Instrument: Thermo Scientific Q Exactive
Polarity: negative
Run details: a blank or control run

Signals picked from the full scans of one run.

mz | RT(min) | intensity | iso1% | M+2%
194.946 | 15.59 | 8.5e5 | - | -
176.936 | 15.59 | 3.6e5 | - | -
255.233 | 15.63 | 1.7e6 | 16 | -
389.291 | 15.63 | 4.9e5 | - | -
174.947 | 15.64 | 3.0e5 | - | -
121.031 | 15.87 | 2.6e6 | - | -
111.020 | 16.05 | 2.4e5 | - | -
121.031 | 16.07 | 1.1e7 | - | -
119.017 | 16.20 | 6.5e5 | - | -
121.031 | 16.29 | 6.2e6 | - | -
121.031 | 16.38 | 1.2e7 | 2 | 1
120.035 | 16.38 | 2.4e6 | 7 | 9
134.047 | 16.38 | 1.6e6 | 5 | -
111.020 | 16.38 | 4.5e5 | - | -
118.993 | 16.38 | 2.4e5 | - | -
134.047 | 16.44 | 2.8e6 | 5 | -
111.020 | 16.44 | 4.1e5 | - | -
121.031 | 16.57 | 4.8e6 | - | -
121.031 | 16.64 | 1.5e6 | - | -
121.031 | 16.67 | 5.0e6 | - | -
121.031 | 16.79 | 8.8e6 | - | -
111.020 | 16.81 | 2.9e5 | - | -
121.031 | 16.89 | 5.3e6 | - | -
119.035 | 17.04 | 2.3e7 | 4 | 83
120.035 | 17.04 | 4.0e6 | - | -
134.047 | 17.04 | 2.0e6 | 6 | -
111.020 | 17.04 | 5.1e5 | - | -
120.988 | 17.04 | 2.6e5 | - | -
121.031 | 17.26 | 4.8e6 | - | -
121.031 | 17.43 | 8.7e6 | - | -
111.020 | 17.43 | 3.2e5 | - | -
121.031 | 17.55 | 6.5e6 | - | -
194.906 | 17.62 | 4.1e5 | - | -
121.031 | 17.65 | 9.9e6 | 2 | 1
111.020 | 17.65 | 4.0e5 | - | -
121.031 | 17.85 | 1.1e7 | 2 | 1
155.002 | 17.85 | 7.4e6 | - | -
120.035 | 17.85 | 2.0e6 | 7 | 10
111.020 | 17.85 | 4.5e5 | - | -
156.001 | 17.85 | 3.9e5 | - | -
134.047 | 17.86 | 1.3e6 | 6 | -
94.981 | 17.90 | 4.1e6 | - | -
172.958 | 17.90 | 3.6e5 | - | -
156.998 | 17.91 | 2.5e5 | - | -
121.030 | 18.02 | 4.2e6 | - | -
86.000 | 18.52 | 5.2e5 | - | -
